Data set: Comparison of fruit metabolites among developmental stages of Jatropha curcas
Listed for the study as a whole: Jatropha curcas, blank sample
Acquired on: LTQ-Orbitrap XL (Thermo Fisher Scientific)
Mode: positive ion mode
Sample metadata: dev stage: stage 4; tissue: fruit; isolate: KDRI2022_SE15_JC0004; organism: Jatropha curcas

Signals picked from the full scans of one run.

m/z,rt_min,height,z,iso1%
181.073,14.34,3.5e5,2,22
103.112,14.34,3.4e5,-,-
282.019,14.34,1.4e5,-,-
158.071,14.34,1.0e5,-,-
317.182,14.34,7.8e4,-,-
834.909,14.37,7.5e4,-,-
391.219,14.37,5.5e4,-,-
235.189,14.41,3.5e4,-,-
103.112,14.44,3.0e5,-,-
168.102,14.44,1.3e5,-,-
151.075,14.44,4.5e4,-,-
297.108,14.44,3.5e4,-,-
430.065,14.47,3.1e5,1,14
483.002,14.47,7.6e4,-,-
365.155,14.47,6.5e4,-,-
333.082,14.47,5.6e4,-,-
330.118,14.47,5.4e4,-,-
186.076,14.47,4.9e4,-,-
159.065,14.47,4.7e4,-,-
1016.932,14.47,4.1e4,-,-
413.038,14.50,2.0e5,-,-
181.049,14.50,1.3e5,-,-
478.023,14.50,8.4e4,-,-
202.107,14.50,5.5e4,-,-
497.054,14.50,4.5e4,-,-
163.097,14.50,4.2e4,-,-
492.012,14.50,3.9e4,-,-
325.149,14.50,3.3e4,-,-
215.103,14.53,7.6e4,-,-
302.171,14.53,4.7e4,-,-
597.181,14.56,3.2e5,1,31
435.129,14.56,1.5e5,-,-
632.219,14.56,1.4e5,-,-
248.113,14.56,9.6e4,-,-
231.086,14.59,1.5e5,-,-
867.213,14.59,1.1e5,1,50
301.050,14.59,8.9e4,-,-
615.192,14.59,8.5e4,-,-
101.060,14.59,4.1e4,-,-
111.020,14.59,3.4e4,-,-
319.048,14.62,1.8e5,1,15
506.150,14.62,9.5e4,-,-
319.102,14.62,8.3e4,-,-
336.075,14.62,4.8e4,-,-
235.169,14.62,3.4e4,-,-
382.171,14.66,3.4e5,1,18
120.081,14.66,2.0e5,-,-
324.129,14.66,8.3e4,-,-
220.118,14.66,6.9e4,-,-
190.107,14.66,5.1e4,-,-
546.613,14.66,3.6e4,-,-
406.129,14.66,3.3e4,-,-
130.008,14.68,2.8e5,-,-
211.060,14.68,2.6e5,-,-
229.071,14.68,2.2e5,1,15
501.160,14.68,1.5e5,-,-
235.175,14.68,7.3e4,-,-
415.198,14.68,6.6e4,-,-
535.271,14.68,4.2e4,-,-
158.000,14.68,3.4e4,-,-
334.150,14.72,1.5e5,-,-
189.076,14.72,5.3e4,-,-
206.102,14.72,3.7e4,-,-
339.107,14.72,3.6e4,-,-
179.064,14.72,3.4e4,-,-
137.060,14.75,1.7e5,-,-
176.013,14.75,7.9e4,-,-
235.175,14.75,7.2e4,-,-
368.145,14.75,4.4e4,-,-
440.167,14.78,1.3e5,-,-
310.150,14.78,1.2e5,-,-
421.134,14.78,8.1e4,-,-
159.065,14.78,7.1e4,-,-
413.165,14.78,6.3e4,-,-
323.087,14.78,5.9e4,-,-
113.060,14.78,5.6e4,-,-
278.114,14.78,5.1e4,-,-
131.070,14.78,4.3e4,-,-
295.129,14.78,3.8e4,-,-
249.127,14.78,3.7e4,-,-
570.827,14.78,3.5e4,-,-
1013.272,14.81,2.9e5,1,52
217.105,14.81,1.5e5,-,-
212.149,14.81,9.4e4,-,-
1159.330,14.84,8.0e4,1,66
226.165,14.84,7.0e4,-,-
233.079,14.84,5.5e4,-,-
404.065,14.84,4.0e4,-,-
243.170,14.87,2.4e5,1,14
172.055,14.87,3.8e4,-,-
235.169,14.87,3.5e4,-,-
411.700,14.90,1.5e5,-,-
179.013,14.90,1.2e5,-,-
563.832,14.90,4.3e4,-,-
216.087,14.90,3.8e4,-,-
384.115,14.94,2.8e5,-,-
209.092,14.94,1.2e5,-,-
334.845,14.97,1.7e5,3,48
219.134,14.97,9.4e4,-,-
462.143,14.97,6.9e4,-,-
300.108,14.97,5.7e4,-,-
345.165,14.97,4.7e4,-,-
181.086,14.97,4.7e4,-,-
322.089,14.97,4.3e4,-,-
365.155,14.97,4.2e4,-,-
330.118,14.97,3.7e4,-,-
723.192,15.00,2.0e5,1,41
188.038,15.00,2.0e5,-,-
326.123,15.03,1.2e5,-,-
167.070,15.06,4.4e4,-,-
220.111,15.06,3.7e4,-,-
242.100,15.09,3.5e5,1,10
461.211,15.09,2.2e5,-,-
150.049,15.09,2.1e5,2,13
258.074,15.09,1.5e5,-,-
463.187,15.09,1.2e5,-,-
158.036,15.09,1.2e5,-,-
265.176,15.09,1.2e5,-,-
239.091,15.09,9.4e4,-,-
227.103,15.09,8.9e4,-,-
232.097,15.09,7.9e4,-,-
159.055,15.09,6.9e4,-,-
142.061,15.09,5.9e4,-,-
1140.656,15.09,5.4e4,-,-
364.160,15.09,5.0e4,-,-
264.082,15.09,4.7e4,-,-
149.081,15.09,4.3e4,-,-
329.123,15.09,4.1e4,-,-
202.107,15.09,3.9e4,-,-
221.115,15.09,3.7e4,-,-
266.123,15.09,3.6e4,-,-
1123.678,15.12,1.7e5,1,73
368.098,15.12,1.4e5,-,-
328.160,15.12,7.7e4,-,-
1120.729,15.12,4.6e4,-,-
235.175,15.15,7.8e4,-,-
235.186,15.15,7.2e4,-,-
220.125,15.15,6.0e4,-,-
535.604,15.15,3.3e4,-,-
298.150,15.18,1.0e5,-,-
352.103,15.18,6.2e4,-,-
412.202,15.18,5.5e4,-,-
385.113,15.18,4.8e4,-,-
281.123,15.18,4.2e4,-,-
305.081,15.18,3.7e4,-,-
378.044,15.18,3.5e4,-,-
192.061,15.21,5.3e4,-,-
237.123,15.21,4.4e4,-,-
534.936,15.21,3.7e4,-,-
344.181,15.21,3.6e4,-,-
337.689,15.24,1.3e5,-,-
223.108,15.24,8.2e4,-,-
334.149,15.24,5.0e4,-,-
257.077,15.24,4.1e4,-,-
580.787,15.27,1.5e5,2,57
282.021,15.27,5.4e4,-,-
285.019,15.27,5.4e4,-,-
274.074,15.27,5.1e4,-,-
614.290,15.27,5.1e4,-,-
333.082,15.27,3.8e4,-,-
130.526,15.27,3.7e4,-,-
214.071,15.27,3.4e4,-,-
485.093,15.30,5.0e4,-,-
427.181,15.30,4.4e4,-,-
746.235,15.34,2.5e5,1,26
711.198,15.34,1.2e5,1,28
336.111,15.34,5.4e4,-,-
751.190,15.34,3.8e4,-,-
273.655,15.37,2.9e5,-,-
261.060,15.37,8.8e4,-,-
102.013,15.37,8.8e4,-,-
546.303,15.37,7.1e4,-,-
274.157,15.37,4.8e4,-,-
729.208,15.37,4.6e4,-,-
835.410,15.37,3.7e4,-,-
753.166,15.37,3.3e4,-,-
130.008,15.40,3.2e5,-,-
360.132,15.40,6.8e4,-,-
318.155,15.43,1.7e5,-,-
411.951,15.43,1.0e5,-,-
233.150,15.43,6.3e4,-,-
357.076,15.43,5.1e4,-,-
723.192,15.43,5.0e4,-,-
577.134,15.43,3.9e4,-,-
350.145,15.46,2.4e5,-,-
171.065,15.46,1.9e5,1,7
203.139,15.46,1.5e5,-,-
378.176,15.46,9.2e4,-,-
355.100,15.46,8.0e4,-,-
247.652,15.46,6.0e4,-,-
189.123,15.46,5.8e4,-,-
333.118,15.46,5.7e4,-,-
371.074,15.46,4.2e4,-,-
236.165,15.46,3.5e4,-,-
186.076,15.49,6.2e4,-,-
476.122,15.52,1.3e5,-,-
383.155,15.52,1.2e5,-,-
244.040,15.52,1.2e5,-,-
417.234,15.52,8.1e4,-,-
263.071,15.52,6.5e4,-,-
221.024,15.52,5.6e4,-,-
400.181,15.52,5.4e4,-,-
869.250,15.52,3.6e4,-,-
203.013,15.52,3.4e4,-,-
333.648,15.55,5.6e4,-,-
217.097,15.55,3.8e4,-,-
167.070,15.55,3.4e4,-,-
208.060,15.59,1.7e5,-,-
387.140,15.59,1.0e5,-,-
506.187,15.59,4.0e4,-,-
115.039,15.59,3.9e4,-,-
181.050,15.62,2.3e5,-,-
480.171,15.62,6.2e4,-,-
564.602,15.62,3.9e4,-,-
412.202,15.62,3.8e4,-,-
185.117,15.62,3.3e4,-,-
315.029,15.65,6.6e4,-,-
269.024,15.65,5.3e4,-,-
254.087,15.65,5.2e4,-,-
276.655,15.65,5.0e4,-,-
850.131,15.65,4.8e4,-,-
836.116,15.65,4.6e4,1,35
116.976,15.65,4.2e4,-,-
783.068,15.65,3.7e4,-,-
172.019,15.68,3.5e4,-,-
207.985,15.74,7.2e4,-,-
801.078,15.74,4.4e4,-,-
887.261,15.74,3.8e4,-,-
229.155,15.77,6.7e4,-,-
281.099,15.77,5.2e4,-,-
261.144,15.77,5.0e4,-,-
570.325,15.77,3.5e4,-,-
159.006,15.80,1.2e5,-,-
644.325,15.80,6.1e4,-,-
143.040,15.83,1.7e5,-,-
548.932,15.83,4.1e4,-,-
116.976,15.83,4.0e4,-,-
563.933,15.86,7.9e4,3,76
173.030,15.86,7.7e4,-,-
289.071,15.86,6.8e4,-,-
145.035,15.86,3.8e4,-,-
556.148,15.90,5.0e4,-,-
342.214,15.93,1.6e5,2,34
597.181,15.93,1.5e5,1,26
453.139,15.93,8.7e4,-,-
346.197,15.93,3.6e4,-,-
414.197,15.96,8.4e4,-,-
307.102,15.96,7.1e4,-,-
235.185,15.96,6.8e4,-,-
254.087,15.96,6.0e4,-,-
379.160,15.99,1.0e5,-,-
197.081,16.02,7.9e4,-,-
167.013,16.02,6.4e4,-,-
359.134,16.02,4.9e4,-,-
448.181,16.05,1.6e5,1,22
761.250,16.05,7.5e4,-,-
468.565,16.05,6.6e4,-,-
778.277,16.05,5.4e4,-,-
343.198,16.08,5.8e4,-,-
255.601,16.08,4.7e4,-,-
363.166,16.08,3.3e4,-,-
510.194,16.11,2.4e5,1,20
469.354,16.11,4.0e4,-,-
159.084,16.11,3.5e4,-,-
415.448,16.14,5.1e4,-,-
466.204,16.14,4.9e4,-,-
190.065,16.14,3.8e4,-,-
534.936,16.14,3.7e4,-,-
335.134,16.18,1.6e5,-,-
247.129,16.18,1.2e5,-,-
370.171,16.21,1.6e5,-,-
281.099,16.21,1.5e5,-,-
261.131,16.21,1.4e5,-,-
270.191,16.21,1.1e5,-,-
445.265,16.21,1.0e5,-,-
277.105,16.21,8.6e4,-,-
423.107,16.21,4.3e4,-,-
278.150,16.21,3.9e4,-,-
306.695,16.21,3.6e4,-,-
599.197,16.24,2.7e5,1,38
616.224,16.24,1.4e5,-,-
451.123,16.24,1.4e5,-,-
188.092,16.24,5.2e4,-,-
469.134,16.24,4.1e4,-,-
318.118,16.27,3.0e5,1,11
301.092,16.27,2.6e5,1,14
371.055,16.27,1.3e5,-,-
339.191,16.27,1.3e5,-,-
229.155,16.27,1.2e5,-,-
323.074,16.27,9.8e4,-,-
325.050,16.27,7.8e4,-,-
139.039,16.27,7.1e4,-,-
190.536,16.27,4.1e4,-,-
231.170,16.30,8.5e4,-,-
467.134,16.33,3.7e5,1,17
442.228,16.33,2.3e5,-,-
218.060,16.33,2.2e5,1,10
307.102,16.33,1.5e5,-,-
435.127,16.33,1.4e5,1,20
421.129,16.33,7.8e4,-,-
1008.497,16.33,6.6e4,2,93
226.049,16.33,6.4e4,-,-
210.074,16.33,6.1e4,-,-
441.135,16.33,5.6e4,-,-
211.068,16.33,4.5e4,-,-
513.158,16.33,4.5e4,-,-
517.116,16.33,3.4e4,-,-
447.209,16.36,8.4e4,-,-
235.187,16.36,5.5e4,-,-
122.096,16.40,9.5e4,-,-
442.266,16.40,4.5e4,-,-
610.211,16.40,3.6e4,-,-
373.113,16.40,3.4e4,-,-
597.181,16.43,1.9e5,1,26
502.119,16.43,8.2e4,-,-
632.218,16.43,6.7e4,-,-
412.202,16.43,5.7e4,-,-
253.118,16.43,5.1e4,-,-
415.197,16.46,6.7e4,-,-
235.175,16.46,6.1e4,-,-
378.139,16.46,4.2e4,-,-
185.117,16.46,3.5e4,-,-
304.186,16.49,9.5e4,-,-
845.412,16.49,6.9e4,2,105
130.008,16.52,3.2e5,-,-
103.112,16.52,2.2e5,-,-
146.118,16.52,3.7e4,-,-
503.146,16.55,6.1e4,-,-
256.040,16.55,6.1e4,-,-
186.076,16.55,3.7e4,-,-
453.139,16.59,8.3e4,-,-
298.097,16.59,6.4e4,-,-
130.008,16.61,3.0e5,-,-
201.008,16.61,8.2e4,-,-
361.149,16.61,6.4e4,-,-
819.917,16.61,3.8e4,-,-
190.050,16.65,1.2e5,-,-
338.081,16.65,9.8e4,-,-
164.534,16.65,6.2e4,-,-
296.034,16.65,5.6e4,-,-
235.175,16.65,5.3e4,-,-
413.141,16.68,1.5e5,-,-
278.024,16.68,1.3e5,-,-
319.050,16.68,7.5e4,-,-
230.042,16.68,6.5e4,-,-
144.020,16.68,4.0e4,-,-
815.058,16.71,1.1e5,1,36
116.976,16.71,4.6e4,-,-
163.039,16.74,2.3e5,-,-
425.066,16.74,1.2e5,-,-
1013.271,16.74,1.0e5,1,68
1002.107,16.74,4.9e4,1,51
743.362,16.74,4.1e4,-,-
192.581,16.74,4.0e4,-,-
461.224,16.77,1.0e5,-,-
447.245,16.77,5.9e4,-,-
597.181,16.77,4.2e4,-,-
268.081,16.77,4.0e4,-,-
162.071,16.80,6.8e4,-,-
110.020,16.80,4.3e4,-,-
262.119,16.84,1.5e5,-,-
176.013,16.84,1.1e5,-,-
395.156,16.84,1.0e5,-,-
553.261,16.84,6.3e4,-,-
818.105,16.84,4.4e4,-,-
448.194,16.84,4.1e4,-,-
209.138,16.84,3.7e4,-,-
1159.329,16.87,2.7e5,1,62
503.282,16.87,5.2e4,-,-
229.071,16.87,5.1e4,-,-
1176.355,16.87,4.1e4,1,46
274.092,16.87,3.8e4,-,-
467.118,16.87,3.7e4,-,-
271.790,16.90,2.0e5,3,45
407.182,16.90,1.1e5,2,70
743.203,16.90,5.9e4,-,-
524.199,16.90,4.5e4,-,-
444.107,16.93,3.5e4,-,-
210.112,16.96,1.2e5,-,-
783.067,16.96,4.4e4,-,-
452.233,16.96,3.5e4,3,75
727.208,16.99,1.3e5,-,-
392.155,16.99,5.0e4,-,-
485.092,16.99,4.0e4,-,-
627.119,17.02,5.2e4,-,-
179.064,17.02,3.9e4,-,-
465.066,17.02,3.8e4,-,-
185.117,17.02,3.4e4,-,-
265.143,17.05,1.8e5,-,-
725.208,17.05,8.9e4,-,-
188.070,17.05,7.4e4,-,-
235.175,17.05,6.8e4,-,-
462.233,17.05,6.7e4,-,-
315.029,17.05,4.1e4,-,-
427.196,17.05,4.0e4,-,-
1305.388,17.08,1.2e5,1,73
1013.272,17.11,3.0e5,1,46
599.161,17.11,1.8e5,1,34
581.150,17.11,6.7e4,1,33
405.212,17.11,5.9e4,-,-
